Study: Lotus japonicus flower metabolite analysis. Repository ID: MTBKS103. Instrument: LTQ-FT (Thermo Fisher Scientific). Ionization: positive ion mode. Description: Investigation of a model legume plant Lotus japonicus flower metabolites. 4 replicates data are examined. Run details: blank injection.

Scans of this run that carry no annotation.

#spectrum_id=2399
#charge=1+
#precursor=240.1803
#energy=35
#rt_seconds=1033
# mz,norm. int.
195.095,100
196.094,8

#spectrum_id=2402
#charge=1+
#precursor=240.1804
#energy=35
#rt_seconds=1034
# mz,norm. int.
195.110,100
196.183,7

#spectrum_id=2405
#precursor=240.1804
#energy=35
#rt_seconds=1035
# mz,norm. int.
195.072,100
196.209,8

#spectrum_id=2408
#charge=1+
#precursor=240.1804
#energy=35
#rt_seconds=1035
# mz,norm. int.
195.063,100
196.178,7

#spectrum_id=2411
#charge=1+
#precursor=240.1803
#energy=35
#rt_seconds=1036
# mz,norm. int.
195.139,100
196.187,7

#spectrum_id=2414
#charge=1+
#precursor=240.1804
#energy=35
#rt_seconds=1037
# mz,norm. int.
195.071,100
196.199,7

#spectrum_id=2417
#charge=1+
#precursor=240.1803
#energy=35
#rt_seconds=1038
# mz,norm. int.
195.101,100
196.090,6

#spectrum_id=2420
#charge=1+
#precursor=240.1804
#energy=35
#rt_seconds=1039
# mz,norm. int.
195.081,100
196.193,6

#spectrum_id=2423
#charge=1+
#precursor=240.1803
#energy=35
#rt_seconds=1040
# mz,norm. int.
195.069,100
196.179,7

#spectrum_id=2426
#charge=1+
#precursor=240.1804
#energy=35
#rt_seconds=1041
# mz,norm. int.
195.090,100
196.180,7

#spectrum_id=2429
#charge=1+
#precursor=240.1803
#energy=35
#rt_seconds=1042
# mz,norm. int.
195.094,100
196.176,7

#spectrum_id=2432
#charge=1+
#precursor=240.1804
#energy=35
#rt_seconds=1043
# mz,norm. int.
195.077,100
196.104,7

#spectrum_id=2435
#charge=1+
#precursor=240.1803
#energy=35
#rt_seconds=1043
# mz,norm. int.
195.113,100
196.127,7

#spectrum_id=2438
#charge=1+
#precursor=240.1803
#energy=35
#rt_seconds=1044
# mz,norm. int.
195.102,100
196.205,7

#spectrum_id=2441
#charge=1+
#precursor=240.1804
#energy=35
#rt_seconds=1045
# mz,norm. int.
195.105,100
196.162,6

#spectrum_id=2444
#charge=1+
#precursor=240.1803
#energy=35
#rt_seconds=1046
# mz,norm. int.
195.128,100
196.218,8

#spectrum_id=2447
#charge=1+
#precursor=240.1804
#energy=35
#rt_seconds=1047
# mz,norm. int.
195.095,100
196.192,6

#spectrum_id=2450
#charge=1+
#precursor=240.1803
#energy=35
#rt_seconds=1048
# mz,norm. int.
195.127,100
196.223,8

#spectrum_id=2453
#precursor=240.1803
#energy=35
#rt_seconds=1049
# mz,norm. int.
195.083,100
196.194,6

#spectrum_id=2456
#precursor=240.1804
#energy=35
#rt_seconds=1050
# mz,norm. int.
195.072,100
196.103,6

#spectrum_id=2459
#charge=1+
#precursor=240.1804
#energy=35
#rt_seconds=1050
# mz,norm. int.
195.145,100
196.140,6

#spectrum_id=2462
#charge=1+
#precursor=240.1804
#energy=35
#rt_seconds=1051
# mz,norm. int.
195.080,100
196.187,8

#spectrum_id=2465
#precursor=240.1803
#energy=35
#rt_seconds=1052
# mz,norm. int.
195.086,100
196.187,6

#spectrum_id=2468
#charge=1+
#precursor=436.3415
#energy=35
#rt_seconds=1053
# mz,norm. int.
149.028,3
390.919,100

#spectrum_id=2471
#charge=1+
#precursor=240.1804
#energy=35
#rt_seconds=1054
# mz,norm. int.
195.095,100
196.124,7

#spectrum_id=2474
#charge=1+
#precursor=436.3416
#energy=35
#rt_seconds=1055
# mz,norm. int.
149.056,3
390.984,100

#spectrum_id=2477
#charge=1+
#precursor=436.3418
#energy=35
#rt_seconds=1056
# mz,norm. int.
149.031,3
278.986,2
390.970,100

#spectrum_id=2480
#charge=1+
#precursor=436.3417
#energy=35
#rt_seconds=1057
# mz,norm. int.
149.014,3
390.977,100

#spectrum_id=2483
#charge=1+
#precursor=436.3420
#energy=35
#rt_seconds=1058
# mz,norm. int.
149.067,3
279.081,2
390.909,100

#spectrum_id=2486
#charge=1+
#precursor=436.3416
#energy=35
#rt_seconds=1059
# mz,norm. int.
149.069,3
390.959,100

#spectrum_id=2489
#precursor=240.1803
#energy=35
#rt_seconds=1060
# mz,norm. int.
195.131,100
196.207,7

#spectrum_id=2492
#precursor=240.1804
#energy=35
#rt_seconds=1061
# mz,norm. int.
195.084,100
196.094,7

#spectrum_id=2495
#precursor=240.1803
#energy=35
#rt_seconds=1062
# mz,norm. int.
195.104,100
196.189,6

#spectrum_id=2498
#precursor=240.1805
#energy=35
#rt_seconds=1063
# mz,norm. int.
195.081,100
196.148,6

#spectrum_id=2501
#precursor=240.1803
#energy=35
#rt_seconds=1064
# mz,norm. int.
195.102,100
196.150,8

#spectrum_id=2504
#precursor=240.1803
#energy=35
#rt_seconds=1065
# mz,norm. int.
195.127,100
196.122,7

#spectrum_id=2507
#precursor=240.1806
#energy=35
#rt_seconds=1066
# mz,norm. int.
195.126,100
196.204,7

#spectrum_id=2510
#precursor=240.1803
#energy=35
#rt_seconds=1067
# mz,norm. int.
195.054,100
196.172,7

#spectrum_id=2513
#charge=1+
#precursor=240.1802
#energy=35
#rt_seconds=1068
# mz,norm. int.
195.089,100
196.217,7

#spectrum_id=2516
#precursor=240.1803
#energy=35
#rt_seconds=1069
# mz,norm. int.
195.064,100
196.099,6

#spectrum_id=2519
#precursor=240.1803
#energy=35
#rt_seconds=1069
# mz,norm. int.
195.058,100
196.079,8

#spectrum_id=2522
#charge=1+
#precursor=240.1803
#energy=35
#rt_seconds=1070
# mz,norm. int.
195.052,100
196.093,7

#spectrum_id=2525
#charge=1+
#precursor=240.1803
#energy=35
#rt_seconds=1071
# mz,norm. int.
195.084,100
196.214,6

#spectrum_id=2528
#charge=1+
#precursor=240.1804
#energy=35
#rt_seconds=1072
# mz,norm. int.
195.087,100
196.104,7

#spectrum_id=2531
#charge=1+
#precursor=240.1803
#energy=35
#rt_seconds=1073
# mz,norm. int.
195.097,100
196.209,7

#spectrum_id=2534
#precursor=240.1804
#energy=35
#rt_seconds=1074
# mz,norm. int.
195.103,100
196.184,7

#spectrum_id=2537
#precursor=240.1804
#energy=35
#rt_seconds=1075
# mz,norm. int.
195.051,100
196.206,6

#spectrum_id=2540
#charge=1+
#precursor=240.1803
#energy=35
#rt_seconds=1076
# mz,norm. int.
195.089,100
196.116,7

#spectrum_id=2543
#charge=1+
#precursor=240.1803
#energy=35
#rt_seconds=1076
# mz,norm. int.
195.063,100
196.185,7

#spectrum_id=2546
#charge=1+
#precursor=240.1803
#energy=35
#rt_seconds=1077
# mz,norm. int.
195.117,100
196.099,7

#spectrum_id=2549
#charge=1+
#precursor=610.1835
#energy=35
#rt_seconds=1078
# mz,norm. int.
221.072,7
267.055,20
268.063,4
269.009,4
281.052,12
284.964,4
354.972,100
356.023,28
357.100,17
370.991,5

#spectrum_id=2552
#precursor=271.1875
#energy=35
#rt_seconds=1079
# mz,norm. int.
130.143,7
207.148,8
223.960,9
225.166,65
226.118,9
228.949,37
230.021,25
231.010,100
252.234,13
253.070,52

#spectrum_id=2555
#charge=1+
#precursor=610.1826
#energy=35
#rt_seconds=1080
# mz,norm. int.
221.080,5
267.004,21
268.124,6
269.073,5
281.134,10
284.944,5
355.005,100
356.030,32
357.113,15
371.065,5

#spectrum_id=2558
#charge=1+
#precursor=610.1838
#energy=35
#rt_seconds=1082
# mz,norm. int.
221.069,6
266.983,20
268.058,5
269.043,4
281.093,10
284.983,4
355.047,100
356.042,31
357.096,15
370.968,6

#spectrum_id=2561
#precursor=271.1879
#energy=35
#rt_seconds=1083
# mz,norm. int.
135.078,9
224.020,10
225.123,58
226.209,16
227.099,9
229.027,37
229.950,42
230.905,100
253.044,71
254.168,9

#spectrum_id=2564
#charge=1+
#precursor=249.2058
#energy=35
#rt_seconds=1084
# mz,norm. int.
101.001,6
115.020,29
116.004,3
117.140,13
172.986,100
174.116,9
175.139,6
230.985,6

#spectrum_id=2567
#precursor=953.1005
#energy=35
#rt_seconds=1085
# mz,norm. int.
793.708,10
817.627,35
836.539,31
860.819,41
884.531,42
905.296,25
909.950,25
922.146,100
932.122,21
934.462,22

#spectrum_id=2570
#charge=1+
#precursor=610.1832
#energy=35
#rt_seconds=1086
# mz,norm. int.
221.205,5
266.964,17
268.159,4
281.019,11
282.092,3
284.978,4
355.041,100
356.044,27
357.137,16
370.901,5

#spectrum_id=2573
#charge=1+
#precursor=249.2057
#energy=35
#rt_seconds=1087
# mz,norm. int.
115.045,34
173.048,100
174.085,7
175.117,7
231.103,4

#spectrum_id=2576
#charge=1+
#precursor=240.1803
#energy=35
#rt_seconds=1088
# mz,norm. int.
195.127,100
196.120,10
